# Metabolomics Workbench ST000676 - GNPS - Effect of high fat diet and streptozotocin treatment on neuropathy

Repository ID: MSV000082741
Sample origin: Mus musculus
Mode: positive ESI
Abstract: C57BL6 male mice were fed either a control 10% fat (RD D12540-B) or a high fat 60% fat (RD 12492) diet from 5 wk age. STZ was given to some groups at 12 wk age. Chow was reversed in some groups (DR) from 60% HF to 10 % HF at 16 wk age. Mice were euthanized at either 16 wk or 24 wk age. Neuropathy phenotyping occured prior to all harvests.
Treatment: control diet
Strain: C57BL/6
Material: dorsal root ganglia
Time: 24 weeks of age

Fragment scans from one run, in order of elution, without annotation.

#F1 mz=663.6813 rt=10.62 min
#mass/charge | INTENSITY
296.3224 | 4.6
296.3371 | 5.3
327.0769 | 4.4
366.3693 | 31.8
383.1381 | 10.6
439.2014 | 26.1
495.2636 | 93.0
551.3254 | 87.7
607.3904 | 100.0

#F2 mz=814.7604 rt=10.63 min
#mass/charge | INTENSITY
184.0727 | 16.1
536.6115 | 100.0
652.6562 | 3.0
796.6831 | 5.2

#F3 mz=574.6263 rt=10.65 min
#mass/charge | INTENSITY
149.0232 | 24.0
205.0859 | 16.2
279.1595 | 53.8
296.1874 | 1.9
574.6294 | 100.0

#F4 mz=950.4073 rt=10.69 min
#mass/charge | INTENSITY
612.8926 | 1.4
613.8933 | 21.6
614.9085 | 2.2
644.9332 | 2.8
644.9622 | 1.4
645.9473 | 40.3
646.9517 | 4.2
881.7501 | 1.3
950.4041 | 100.0

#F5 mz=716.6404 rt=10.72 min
#mass/charge | INTENSITY
243.2079 | 4.1
247.2443 | 9.2
320.3027 | 4.7
339.2894 | 46.5
369.3521 | 100.0
378.2706 | 6.8
378.2904 | 8.9
564.6401 | 4.9
565.6503 | 5.3
566.6567 | 7.2
575.4990 | 5.9
601.5022 | 6.0
609.2648 | 8.4
656.6323 | 29.3
681.4858 | 7.4
699.5838 | 4.0
699.6138 | 9.0
716.6335 | 54.4

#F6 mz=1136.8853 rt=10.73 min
#mass/charge | INTENSITY
459.2345 | 1.7
459.2527 | 2.2
500.2674 | 2.2
502.2879 | 42.6
564.6376 | 1.9
565.6493 | 1.3
606.6216 | 1.4
624.6324 | 2.1
634.6572 | 1.9
652.6595 | 3.8
750.5411 | 28.3
933.7849 | 2.5
1119.0144 | 15.7
1136.8950 | 100.0

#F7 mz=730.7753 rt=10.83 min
#mass/charge | INTENSITY
294.3144 | 5.1
339.2898 | 100.0
392.2892 | 53.0
712.5669 | 4.7
730.7790 | 74.4

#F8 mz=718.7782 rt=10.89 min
#mass/charge | INTENSITY
184.0726 | 3.8
340.3582 | 12.3
369.3526 | 67.0
577.5204 | 22.0
603.5339 | 22.2
701.6266 | 2.2
701.6939 | 2.8
718.7779 | 100.0

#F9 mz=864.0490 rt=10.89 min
#mass/charge | INTENSITY
563.5400 | 51.3
564.5434 | 97.6
577.5164 | 11.1
578.5205 | 24.5
589.5522 | 42.4
590.5596 | 100.0
591.5617 | 5.8
592.5732 | 7.9
603.5344 | 4.4
604.5389 | 7.2
618.5740 | 3.4
846.7985 | 33.0

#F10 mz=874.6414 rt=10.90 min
#mass/charge | INTENSITY
184.0721 | 4.4
575.5050 | 13.1
577.5196 | 6.3
601.5210 | 8.0
603.5316 | 8.7
689.6447 | 100.0
874.6501 | 41.7

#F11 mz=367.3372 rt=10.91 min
#mass/charge | INTENSITY
88.1132 | 100.0
89.1161 | 34.6
367.3350 | 15.6

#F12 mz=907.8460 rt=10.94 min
#mass/charge | INTENSITY
59.0633 | 0.9
552.5049 | 0.8
577.5148 | 2.6
578.5189 | 4.9
579.5318 | 2.9
580.5364 | 5.0
605.5488 | 8.2
606.5509 | 19.0
607.5643 | 4.5
608.5670 | 8.4
633.5778 | 4.0
634.5864 | 10.5
890.8203 | 0.6
907.8453 | 100.0

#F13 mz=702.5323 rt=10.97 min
#mass/charge | INTENSITY
265.2548 | 5.9
266.2872 | 3.6
279.2643 | 4.6
311.2567 | 7.8
312.3637 | 6.7
313.2733 | 49.6
339.2878 | 100.0
364.2625 | 36.1
390.2795 | 23.5
392.2938 | 6.0
419.2494 | 9.5
561.5163 | 11.7
561.5402 | 12.4
579.6656 | 5.9
620.5285 | 4.0
642.3697 | 3.7
684.5209 | 7.2
684.5593 | 3.8

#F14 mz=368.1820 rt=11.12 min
#mass/charge | INTENSITY
88.1130 | 100.0
89.1160 | 51.4
90.1199 | 7.5
199.9700 | 4.1
323.3111 | 4.1

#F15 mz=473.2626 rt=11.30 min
#mass/charge | INTENSITY
59.0630 | 10.9
88.1166 | 2.0
102.1257 | 1.2
226.9939 | 1.2
305.1288 | 2.3
361.1971 | 3.0
366.9152 | 1.0
369.0107 | 1.0
378.9248 | 3.6
413.0356 | 1.1
413.1106 | 1.4
413.2695 | 22.8
414.2652 | 4.9
417.2502 | 3.2
417.2730 | 1.3
429.0099 | 1.1
432.1789 | 1.1
473.2668 | 100.0

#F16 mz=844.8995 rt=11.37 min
#mass/charge | INTENSITY
184.0726 | 66.9
564.6376 | 3.3
565.6478 | 4.3
566.6492 | 7.0
573.4837 | 4.1
659.5961 | 100.0
786.8414 | 96.8
827.8235 | 3.4

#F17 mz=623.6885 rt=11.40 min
#mass/charge | INTENSITY
300.3255 | 100.0
301.3289 | 85.0

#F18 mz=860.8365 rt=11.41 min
#mass/charge | INTENSITY
184.0663 | 3.5
533.5342 | 8.3
561.5439 | 3.2
561.5597 | 10.9
563.5785 | 10.7
587.5681 | 7.1
589.5895 | 36.1
620.7072 | 5.7
621.7126 | 9.7
622.7062 | 3.1
675.6255 | 100.0
773.5335 | 3.5
775.5425 | 5.4
802.8610 | 4.6
802.8829 | 9.0
843.8854 | 9.7
860.8467 | 99.6

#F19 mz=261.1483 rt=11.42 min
#mass/charge | INTENSITY
98.9760 | 100.0
99.9770 | 84.8
140.0044 | 34.7
140.9599 | 11.2
141.0002 | 53.5
142.0363 | 47.4
158.9949 | 35.7
159.0257 | 15.8
160.0061 | 27.8
160.9892 | 12.0
201.0316 | 63.8
201.0700 | 59.4
201.0860 | 8.9
203.0312 | 13.4
219.0994 | 23.2
242.9736 | 57.1
243.1156 | 39.2
244.1357 | 39.3

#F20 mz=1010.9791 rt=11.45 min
#mass/charge | INTENSITY
620.7059 | 100.0
1010.9870 | 11.0

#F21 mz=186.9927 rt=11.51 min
#mass/charge | INTENSITY
54.9413 | 6.5
88.0245 | 11.3
95.0869 | 4.3
104.9937 | 100.0
113.9763 | 9.3
123.0791 | 17.0
127.9561 | 74.6
145.0989 | 16.9
145.9686 | 19.8
169.9655 | 70.5
169.9759 | 18.1
186.9957 | 97.4

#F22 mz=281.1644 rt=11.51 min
#mass/charge | INTENSITY
121.0275 | 3.9
122.0325 | 3.6
123.0326 | 3.4
149.0229 | 44.7
150.0261 | 87.1
151.0276 | 100.0
205.0842 | 4.1
206.0892 | 8.7
207.0922 | 18.3
281.1656 | 26.0

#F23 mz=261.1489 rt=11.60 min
#mass/charge | INTENSITY
88.1120 | 13.5
98.9752 | 100.0
99.9791 | 24.7
139.9994 | 14.2
140.0085 | 13.2
141.0045 | 31.3
142.0311 | 30.4
158.9998 | 28.2
159.0344 | 20.1
159.9972 | 20.7
160.0327 | 19.7
201.0055 | 12.4
201.0254 | 19.8
201.0597 | 57.1
220.0951 | 28.4
226.1480 | 21.0
242.9750 | 28.6
244.1514 | 14.3

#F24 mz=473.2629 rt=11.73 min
#mass/charge | INTENSITY
59.0619 | 20.7
88.1132 | 4.7
128.9497 | 2.0
227.0042 | 6.7
249.0653 | 2.8
301.1471 | 1.5
305.1313 | 5.1
353.0773 | 3.3
357.1442 | 3.3
368.9124 | 1.7
391.0103 | 3.5
413.2551 | 31.1
413.2774 | 7.8
414.2614 | 4.8
415.2790 | 6.0
417.2472 | 2.4
428.9207 | 3.7
473.2650 | 100.0

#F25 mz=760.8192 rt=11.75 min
#mass/charge | INTENSITY
184.0728 | 72.5
282.3180 | 3.1
760.8247 | 100.0

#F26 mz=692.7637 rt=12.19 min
#mass/charge | INTENSITY
301.1416 | 12.0
302.1443 | 8.3
328.3576 | 85.0
356.3891 | 10.6
370.4045 | 3.7
413.2666 | 26.6
414.2688 | 41.6
538.5922 | 2.8
577.5193 | 22.0
692.7614 | 100.0

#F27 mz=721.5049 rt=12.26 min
#mass/charge | INTENSITY
59.0638 | 2.1
272.2946 | 11.5
273.2994 | 5.4
300.3224 | 4.1
301.3301 | 2.7
314.3459 | 0.5
338.3778 | 0.7
339.3785 | 0.9
340.3935 | 0.7
341.3983 | 0.6
356.3853 | 0.8
357.3957 | 1.0
397.2731 | 1.7
451.2186 | 0.9
580.5341 | 0.9
606.5512 | 8.1
721.5007 | 100.0

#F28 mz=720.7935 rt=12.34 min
#mass/charge | INTENSITY
272.2933 | 13.9
300.3261 | 12.2
310.3483 | 1.0
314.3418 | 1.7
328.3570 | 0.7
338.3799 | 0.8
340.3936 | 2.4
356.3900 | 3.1
398.4337 | 0.5
579.5341 | 3.5
605.5504 | 17.1
632.7180 | 0.7
703.5349 | 0.5
718.5016 | 0.6
720.7947 | 100.0

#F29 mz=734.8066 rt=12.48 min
#mass/charge | INTENSITY
184.0727 | 11.5
272.2955 | 1.0
282.3154 | 3.0
286.3097 | 2.0
300.3260 | 5.8
312.3620 | 0.9
328.3575 | 26.2
370.4054 | 3.3
412.4499 | 3.6
454.4959 | 2.7
496.5474 | 2.1
538.5886 | 1.1
580.6405 | 1.5
734.8094 | 100.0

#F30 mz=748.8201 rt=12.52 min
#mass/charge | INTENSITY
284.3321 | 1.8
300.3263 | 51.6
633.5803 | 1.7
748.8278 | 100.0
